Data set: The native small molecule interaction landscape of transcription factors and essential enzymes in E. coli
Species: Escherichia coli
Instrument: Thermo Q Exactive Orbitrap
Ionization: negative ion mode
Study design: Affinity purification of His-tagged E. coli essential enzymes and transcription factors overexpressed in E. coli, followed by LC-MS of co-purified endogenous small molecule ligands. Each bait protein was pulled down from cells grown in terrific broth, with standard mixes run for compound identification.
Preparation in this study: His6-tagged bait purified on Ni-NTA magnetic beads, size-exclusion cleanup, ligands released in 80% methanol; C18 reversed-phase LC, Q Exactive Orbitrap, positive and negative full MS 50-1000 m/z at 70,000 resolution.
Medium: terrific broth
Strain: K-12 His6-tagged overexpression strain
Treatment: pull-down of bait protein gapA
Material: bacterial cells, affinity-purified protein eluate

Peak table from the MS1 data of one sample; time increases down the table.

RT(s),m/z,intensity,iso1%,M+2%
259,194.045,1.2e5,-,-
259,130.991,1.7e4,-,-
259,287.150,1.7e4,-,-
259,234.932,1.6e4,-,-
259,223.097,1.5e4,-,-
259,250.144,1.4e4,-,-
259,157.068,1.2e4,-,-
259,221.066,1.2e4,-,-
260,409.207,1.7e4,-,-
260,150.063,1.5e4,-,-
260,154.964,1.3e4,-,-
263,187.133,3.5e4,-,-
263,242.103,1.6e4,-,-
263,117.045,1.4e4,-,-
264,225.185,1.4e4,-,-
266,178.071,1.7e4,-,-
266,293.175,1.4e4,-,-
267,227.004,2.1e4,-,-
267,118.941,1.5e4,-,-
267,214.942,1.2e4,-,-
268,198.113,9.8e4,-,-
268,281.160,1.6e4,-,-
269,154.122,2.6e4,-,-
269,224.915,1.7e4,-,-
269,107.016,1.5e4,-,-
269,183.014,1.3e4,-,-
271,235.072,4.9e4,-,-
271,207.102,1.7e4,-,-
271,219.051,1.2e4,-,-
272,121.031,5.1e4,-,-
272,210.983,2.6e4,-,-
272,193.050,1.8e4,-,-
272,407.228,1.8e4,-,-
272,130.094,1.5e4,-,-
273,281.139,1.6e4,-,-
273,149.096,1.5e4,-,-
274,135.047,2.1e4,-,-
276,146.986,6.7e4,-,-
276,133.065,1.7e4,-,-
276,389.181,1.5e4,-,-
276,180.998,1.3e4,-,-
277,125.899,1.1e5,-,-
277,359.171,1.7e4,-,-
277,158.992,1.5e4,-,-
277,233.190,1.3e4,-,-
278,226.071,5.7e4,-,-
278,279.087,3.4e4,-,-
278,451.254,2.9e4,-,-
280,228.160,1.1e5,-,-
280,207.138,6.8e4,-,-
280,281.160,1.4e4,-,-
281,226.108,1.5e4,-,-
281,249.098,1.5e4,-,-
282,165.058,1.2e5,-,-
282,390.831,2.5e4,-,-
282,271.155,1.5e4,-,-
282,204.912,1.4e4,-,-
283,267.123,5.6e4,-,-
283,309.170,1.5e4,-,-
283,285.170,1.4e4,-,-
283,250.144,1.4e4,-,-
286,173.117,4.1e4,-,-
286,1381.967,1.3e4,-,-
287,182.008,4.8e4,-,-
287,325.166,1.7e4,-,-
287,107.016,1.6e4,-,-
287,212.092,1.5e4,-,-
287,116.893,1.5e4,-,-
287,402.883,1.3e4,-,-
289,193.099,1.1e5,-,-
289,186.981,2.3e4,-,-
289,219.050,1.6e4,-,-
289,357.155,1.5e4,-,-
289,293.124,1.5e4,-,-
289,371.171,1.5e4,-,-
289,244.985,1.4e4,-,-
290,285.207,3.1e4,-,-
290,149.063,2.6e4,-,-
290,225.076,2.0e4,-,-
290,167.107,1.6e4,-,-
290,215.009,1.4e4,-,-
290,271.228,1.3e4,-,-
291,456.803,1.9e4,-,-
292,187.115,1.7e4,-,-
295,130.991,1.4e4,-,-
295,116.024,1.2e4,-,-
296,233.924,1.8e4,-,-
296,134.046,1.6e4,-,-
296,221.066,1.4e4,-,-
297,125.899,1.1e5,-,-
297,232.924,1.1e5,-,-
297,212.092,1.6e4,-,-
299,201.149,2.2e4,-,-
299,215.164,1.9e4,-,-
299,171.847,1.9e4,-,-
300,195.029,1.4e4,-,-
301,341.160,1.9e4,-,-
303,153.966,2.3e4,-,-
304,174.949,2.7e4,-,-
304,234.932,1.7e4,-,-
304,305.124,1.6e4,-,-
306,155.030,3.8e4,-,-
306,271.191,2.5e4,-,-
306,391.197,2.4e4,-,-
306,350.839,1.7e4,-,-
306,259.155,1.5e4,-,-
306,287.150,1.2e4,-,-
309,127.014,1.9e4,-,-
309,271.155,1.7e4,-,-
312,302.985,2.4e4,-,-
312,256.155,1.7e4,-,-
313,309.170,1.8e4,-,-
313,137.096,1.5e4,-,-
314,158.992,2.1e4,-,-
314,331.139,2.0e4,-,-
314,188.100,1.9e4,-,-
314,131.053,1.8e4,-,-
314,325.165,1.7e4,-,-
314,389.181,1.5e4,-,-
315,166.983,3.2e4,-,-
315,313.931,3.0e4,-,-
315,315.181,2.3e4,-,-
315,154.964,1.8e4,-,-
315,271.082,1.7e4,-,-
315,157.013,1.4e4,-,-
315,186.084,1.4e4,-,-
317,176.935,4.8e4,-,-
317,166.992,2.5e4,-,-
317,207.050,2.4e4,-,-
317,172.974,2.3e4,-,-
317,351.860,2.1e4,-,-
317,209.118,1.9e4,-,-
317,387.202,1.8e4,-,-
317,195.138,1.8e4,-,-
317,368.870,1.7e4,-,-
317,257.239,1.7e4,-,-
317,159.083,1.6e4,-,-
317,233.190,1.6e4,-,-
317,233.066,1.6e4,-,-
317,210.931,1.5e4,-,-
317,118.941,1.5e4,-,-
317,134.046,1.5e4,-,-
317,307.139,1.4e4,-,-
318,290.893,2.9e4,-,-
318,180.841,2.7e4,-,-
318,343.176,1.9e4,-,-
318,293.175,1.9e4,-,-
318,359.207,1.8e4,-,-
318,294.830,1.8e4,-,-
318,249.098,1.7e4,-,-
318,270.215,1.6e4,-,-
319,255.160,1.9e4,-,-
319,269.175,1.8e4,-,-
319,341.288,1.8e4,-,-
320,133.068,1.3e5,-,-
320,256.846,4.8e4,-,-
320,144.110,3.5e4,-,-
320,278.828,2.1e4,-,-
320,193.035,2.1e4,-,-
320,165.091,1.9e4,-,-
320,218.851,1.9e4,-,-
320,223.097,1.6e4,-,-
320,150.063,1.6e4,-,-
322,240.087,5.0e4,-,-
322,214.859,3.6e4,-,-
322,145.068,1.6e4,-,-
322,271.227,1.3e4,-,-
323,217.853,7.5e4,-,-
323,178.843,2.9e4,-,-
323,275.150,2.4e4,-,-
323,343.139,1.9e4,-,-
323,171.846,1.5e4,-,-
324,340.794,1.6e4,-,-
326,300.810,1.8e4,-,-
326,206.897,1.5e4,-,-
327,162.981,1.7e4,-,-
327,207.102,1.6e4,-,-
328,144.102,2.2e4,-,-
328,338.795,1.8e4,-,-
328,218.895,1.7e4,-,-
329,187.115,1.6e4,-,-
331,138.909,2.3e4,-,-
331,109.028,1.7e4,-,-
331,219.050,1.5e4,-,-
332,311.186,1.3e5,-,-
332,215.164,5.7e4,-,-
332,134.067,2.7e4,-,-
332,144.073,2.0e4,-,-
333,179.074,1.2e5,-,-
333,195.029,1.4e4,-,-
334,201.039,2.0e4,-,-
334,210.040,2.0e4,-,-
334,181.050,1.8e4,-,-
334,201.149,1.6e4,-,-
334,253.082,1.5e4,-,-
334,305.124,1.4e4,-,-
336,150.008,2.8e4,-,-
336,299.186,2.7e4,-,-
336,150.956,2.0e4,-,-
336,241.870,2.0e4,-,-
